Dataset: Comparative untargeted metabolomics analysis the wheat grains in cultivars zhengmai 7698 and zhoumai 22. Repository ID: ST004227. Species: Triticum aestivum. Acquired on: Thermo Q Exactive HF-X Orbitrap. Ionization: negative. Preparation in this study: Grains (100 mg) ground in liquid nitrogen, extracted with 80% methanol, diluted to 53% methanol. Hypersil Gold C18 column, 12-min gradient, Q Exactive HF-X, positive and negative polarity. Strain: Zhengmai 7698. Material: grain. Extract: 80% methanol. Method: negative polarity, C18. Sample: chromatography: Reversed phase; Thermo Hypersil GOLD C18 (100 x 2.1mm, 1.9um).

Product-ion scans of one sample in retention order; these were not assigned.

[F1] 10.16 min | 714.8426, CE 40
strong (>30%): 78.9579 152.9951 255.2330
weak (<5%): 300.9697 301.0128

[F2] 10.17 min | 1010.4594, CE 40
strong (>30%): 279.2381 300.9692 301.0134 709.7633 738.5173
medium (5-30%): 293.7151 379.7806 423.7905 444.0879

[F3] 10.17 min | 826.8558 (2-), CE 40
strong (>30%): 279.2331 766.5400
medium (5-30%): 277.2184 281.2497

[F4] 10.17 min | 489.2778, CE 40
strong (>30%): 283.1106
medium (5-30%): 148.9556 215.0483
weak (<5%): 267.0833 301.0009

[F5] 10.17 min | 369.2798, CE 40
strong (>30%): 369.2851
medium (5-30%): 130.0864 135.0438 164.9267 323.3316
weak (<5%): 54.9394 58.9425 73.0799 81.0338 122.0375 131.0910 136.9328 137.8479 174.9581 180.1408 212.9593 215.2163 232.9160 300.9658 301.0020 327.2735 367.2727

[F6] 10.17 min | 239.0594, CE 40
strong (>30%): 102.9556 223.0280
medium (5-30%): 74.9897 91.0210
weak (<5%): 112.9847

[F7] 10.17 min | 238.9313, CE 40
strong (>30%): 102.9557 223.0281
medium (5-30%): 91.0210 214.0111
weak (<5%): 74.9903 112.9859

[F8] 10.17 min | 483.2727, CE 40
strong (>30%): 112.9847 152.9951 255.2331 279.2334 300.9910 347.2205 483.2733
medium (5-30%): 58.0689 60.9514 78.9585 227.0346 459.8912

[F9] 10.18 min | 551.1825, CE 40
strong (>30%): 112.9846 255.2364 279.2331 347.2204
medium (5-30%): 180.9739 300.9826 455.4938 483.2774

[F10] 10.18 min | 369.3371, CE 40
strong (>30%): 323.3324 369.3390
medium (5-30%): 122.0362 130.0861 131.0911 135.0443 164.9264 213.9062 213.9327 300.9763 307.3056
weak (<5%): 81.0336 136.9325 149.0607 174.9567 177.0924 191.1076 232.9170 319.3110 323.3714 327.2729 367.2653

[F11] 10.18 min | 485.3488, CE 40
strong (>30%): 111.0803 173.0835 247.1221 255.2328 300.9896
medium (5-30%): 53.9200 83.0497 193.0988 204.2357 229.1096 434.3375 469.2555

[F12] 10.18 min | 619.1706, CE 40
strong (>30%): 127.1000 159.1747 234.2684 253.2153 300.9734 301.0071 344.0749 378.1919 382.9898 410.1244

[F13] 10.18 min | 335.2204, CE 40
strong (>30%): 213.9337 267.2329 335.2210
medium (5-30%): 125.0244 130.9444 228.9910 294.9862 300.9864 314.9903
weak (<5%): 112.9852 213.9128

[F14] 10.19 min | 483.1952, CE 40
strong (>30%): 112.9845 213.9118 255.2327 279.2331 347.2209
medium (5-30%): 76.9300 78.9583 105.1278 152.9946 213.8739 213.9517 213.9875 259.7386 300.9865

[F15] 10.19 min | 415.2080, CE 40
strong (>30%): 112.9861 279.2335 300.9913 347.2226
medium (5-30%): 116.0715 329.8000 346.9500

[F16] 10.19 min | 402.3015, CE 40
strong (>30%): 164.0707 300.9777 402.3021
medium (5-30%): 61.9875 78.9584 91.0548 129.9762 147.0459 200.7852 240.8921 254.2505 260.0840

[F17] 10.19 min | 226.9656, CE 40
strong (>30%): 130.9826 158.9777
medium (5-30%): 70.9981 86.9932 92.9954 102.9886 114.9880 142.9933 162.9999 178.9926 181.0723 206.9891 207.0085 210.9754

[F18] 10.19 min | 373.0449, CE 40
strong (>30%): 225.0070 300.9878 357.0125
medium (5-30%): 110.9753 128.8409 146.9614 150.9892 174.9571 208.9780 236.9492 328.9737 359.0002

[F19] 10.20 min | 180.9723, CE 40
strong (>30%): 112.9845

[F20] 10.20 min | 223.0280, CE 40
strong (>30%): 223.0280
medium (5-30%): 74.9896 149.0086
weak (<5%): 92.9949 93.0009 112.9856 116.9956 154.9941 182.9890 202.9951 206.9965

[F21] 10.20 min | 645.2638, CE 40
strong (>30%): 62.4944 300.9980 509.2953
medium (5-30%): 58.3186 59.6827 60.4748 95.1711 220.3584 281.2505

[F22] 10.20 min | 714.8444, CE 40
strong (>30%): 78.9579 152.9950 255.2330
medium (5-30%): 300.9770
weak (<5%): 458.2686

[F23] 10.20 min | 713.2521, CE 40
strong (>30%): 78.9580 152.9948 255.2329 256.2394 300.9701
medium (5-30%): 57.0388 60.9700 119.9907 129.0398 279.2351 280.2362 301.0132 348.9508 509.2993 661.6096

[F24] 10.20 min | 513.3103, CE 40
strong (>30%): 96.9590 104.9527 513.3106
medium (5-30%): 112.9856 213.7817 240.9329 300.9735 301.0143 308.9161
weak (<5%): 64.9027 98.0440 110.0605 119.9615 123.1518 151.8751 166.9030 200.1081

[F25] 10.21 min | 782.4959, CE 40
strong (>30%): 255.2324 300.9626 301.0054 710.2948
medium (5-30%): 78.9585 152.9970 181.9291 231.8377 346.7042 432.3436 613.8803 714.5088

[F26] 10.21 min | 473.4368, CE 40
strong (>30%): 83.0490 125.0600 300.9838 429.3371
medium (5-30%): 102.1328 205.1621 298.0228 345.2259 357.3221

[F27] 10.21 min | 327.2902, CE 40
strong (>30%): 59.0126 327.2906
medium (5-30%): 102.9486 146.9391 190.9285 301.0009 307.0046
weak (<5%): 55.9247 113.0880

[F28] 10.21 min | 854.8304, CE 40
strong (>30%): 213.7585 300.9919
medium (5-30%): 62.9318 125.0399 170.0844 189.1980 239.1287 314.0275 374.1297

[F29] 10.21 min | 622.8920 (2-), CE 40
strong (>30%): 152.9946 214.4941 214.5204
medium (5-30%): 103.4658 112.7296 243.1580 246.5191 300.9731 301.0130 774.0378

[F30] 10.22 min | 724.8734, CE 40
strong (>30%): 112.9848 300.9781 710.1117
medium (5-30%): 86.9325 133.1275 248.9621 316.9506 475.1595

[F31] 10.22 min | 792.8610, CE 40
strong (>30%): 215.0315
medium (5-30%): 93.0657 112.9851 154.9293 256.2188 283.7356 300.9879 756.2762

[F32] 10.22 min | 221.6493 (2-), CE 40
strong (>30%): 154.9916 214.5592 214.5854 300.9789
medium (5-30%): 52.6003 54.4305 62.4191 124.5514 152.9986 180.9933 181.0112 200.9983 239.9122 240.8236 275.3680

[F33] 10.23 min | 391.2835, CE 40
strong (>30%): 214.0089 391.2823
medium (5-30%): 255.2324 300.9862 323.2607 323.3007
weak (<5%): 112.9850 213.9846 279.2715 302.9867 350.9942

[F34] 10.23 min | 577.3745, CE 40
strong (>30%): 281.2487 509.2881
medium (5-30%): 78.9579 133.0301 152.9949 174.9571 175.0417 215.8691 215.8941 300.9813 304.9172 577.3727
weak (<5%): 146.9615 160.0169

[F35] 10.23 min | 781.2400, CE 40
strong (>30%): 300.9697 301.0121 507.5413 585.7902
medium (5-30%): 68.9019 159.1561

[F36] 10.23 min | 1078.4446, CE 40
strong (>30%): 300.9917 435.5335 942.2480
medium (5-30%): 105.0597

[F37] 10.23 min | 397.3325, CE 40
strong (>30%): 397.3326
medium (5-30%): 90.9330 146.9228 192.9310 300.9780
weak (<5%): 64.8998 96.9597 102.9334 161.9454 290.9901

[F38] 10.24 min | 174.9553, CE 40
strong (>30%): 118.9652 146.9603
medium (5-30%): 160.9761 174.9555

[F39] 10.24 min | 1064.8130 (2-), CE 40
strong (>30%): 214.7249
medium (5-30%): 153.1919 171.0528 300.9864 419.9411 516.3371 920.9824

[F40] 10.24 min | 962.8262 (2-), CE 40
strong (>30%): 215.4560
medium (5-30%): 162.1271 181.3268 279.2333 300.9894 434.9406 673.1812 975.1867 1328.2676 1375.9136 1604.4930

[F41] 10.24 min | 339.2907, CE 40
strong (>30%): 183.0119 255.2328 339.2940
medium (5-30%): 186.0022 223.0004 251.2915 271.2309 273.8194 278.9904 292.0151 300.9837 303.0990 303.2904 321.2839

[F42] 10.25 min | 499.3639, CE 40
strong (>30%): 125.0960 187.0971 214.1346 255.2328 499.3658
medium (5-30%): 97.0656 130.9836 158.9778 214.1095 226.9688 243.1246 261.1354 294.9569 300.9819
weak (<5%): 95.9850 123.0814 133.8548

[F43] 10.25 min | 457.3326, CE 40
strong (>30%): 109.0646 457.3333
medium (5-30%): 107.0499 300.9729 301.0168 303.2682 413.3473
weak (<5%): 100.0743 331.9784

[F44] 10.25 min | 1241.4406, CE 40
strong (>30%): 300.9917
medium (5-30%): 230.1919 466.9606 533.5358 654.8656 956.0131

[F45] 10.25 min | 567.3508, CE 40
strong (>30%): 125.0958 158.9776 226.9691 255.2371 300.9999 521.3519
medium (5-30%): 69.9382 112.9852 114.9897 121.9944 130.9841 152.9954 187.0985 209.0819 281.2539 294.9572 499.3725 507.3372

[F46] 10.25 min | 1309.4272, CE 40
strong (>30%): 300.9900
medium (5-30%): 103.0187 162.8923 171.1894 172.2242 196.8660 197.1446 270.8988 334.1294 525.7233 766.5655

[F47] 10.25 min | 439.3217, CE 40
strong (>30%): 439.3246
medium (5-30%): 112.9853 220.9666 300.9685 301.0123
weak (<5%): 50.0755 79.8985 96.9473 102.9185 166.9242 260.8248 283.6942 429.4491

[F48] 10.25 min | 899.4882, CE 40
strong (>30%): 62.5027 300.9822 710.2326
medium (5-30%): 64.3915 66.2440 190.5968 256.6589 312.9945

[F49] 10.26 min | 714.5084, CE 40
strong (>30%): 152.9949 255.2329 714.5082
medium (5-30%): 78.9579 300.9986
weak (<5%): 458.2679

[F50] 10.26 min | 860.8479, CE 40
strong (>30%): 78.9578 213.9132 279.2336 281.2479
medium (5-30%): 96.9691 152.9964 213.9391 241.0140 280.2404 282.2561 300.9730 301.0126 315.6701 564.8423

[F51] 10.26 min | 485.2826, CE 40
strong (>30%): 485.2831
medium (5-30%): 102.9564 300.9838
weak (<5%): 53.9198 64.9622 69.9843 145.9194 146.9050 177.0890 209.7721 271.0017 399.2403

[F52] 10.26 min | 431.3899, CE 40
strong (>30%): 431.3909
medium (5-30%): 130.9830 158.9779 165.0555 226.9665 300.9858
weak (<5%): 114.9881 152.9951 282.9981 294.9561 350.9911 389.3810

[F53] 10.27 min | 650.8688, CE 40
strong (>30%): 214.3950
medium (5-30%): 62.4239 80.6349 153.4976 174.9569 242.9442 261.3751 300.9942

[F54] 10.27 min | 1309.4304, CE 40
strong (>30%): 300.9646 301.0078 711.2925
medium (5-30%): 111.0322 711.1542

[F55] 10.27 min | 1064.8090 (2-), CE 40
strong (>30%): 215.1452
medium (5-30%): 171.4472 171.5873 172.3496 301.0067 307.1485 332.9302 796.3268 927.6640 1395.8990 1821.5851 1881.0443

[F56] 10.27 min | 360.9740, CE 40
strong (>30%): 89.0232 157.0111 216.1765
medium (5-30%): 96.9596 112.9853 216.2026 225.0008 276.0772 293.1819 300.9821 304.3806 321.0005 341.0052

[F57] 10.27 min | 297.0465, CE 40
strong (>30%): 149.0087 160.9776 297.0481
medium (5-30%): 88.9904 92.9274 102.9555 132.9810 194.2101 217.7865 228.9674 228.9912 248.9978 256.9850 264.9883 276.9932

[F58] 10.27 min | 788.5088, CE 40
strong (>30%): 152.9958 226.2652 279.2349 300.9807 543.4828 647.8818
medium (5-30%): 119.0243 301.0440 526.2513

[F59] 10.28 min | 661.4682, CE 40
strong (>30%): 133.0303 175.0419 300.9773 661.4659
medium (5-30%): 144.0988 159.1813 160.0176 173.8300 301.0210 381.2106 587.4377 623.3135

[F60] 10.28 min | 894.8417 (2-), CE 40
strong (>30%): 301.0069 710.7280
medium (5-30%): 134.3269 184.6312 220.2932 254.5931 741.7026 1239.4170

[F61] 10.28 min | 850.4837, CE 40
strong (>30%): 300.9881
medium (5-30%): 132.9663 711.5533 793.2172

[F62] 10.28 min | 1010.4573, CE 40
strong (>30%): 279.2332 300.9617 301.0158 389.1151 469.3982 648.8545 716.4530

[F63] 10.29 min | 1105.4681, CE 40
strong (>30%): 300.9692 301.0128 712.5747 833.5350
medium (5-30%): 78.9587 81.9925 116.9185 255.2360 322.2161 398.9707 535.3556
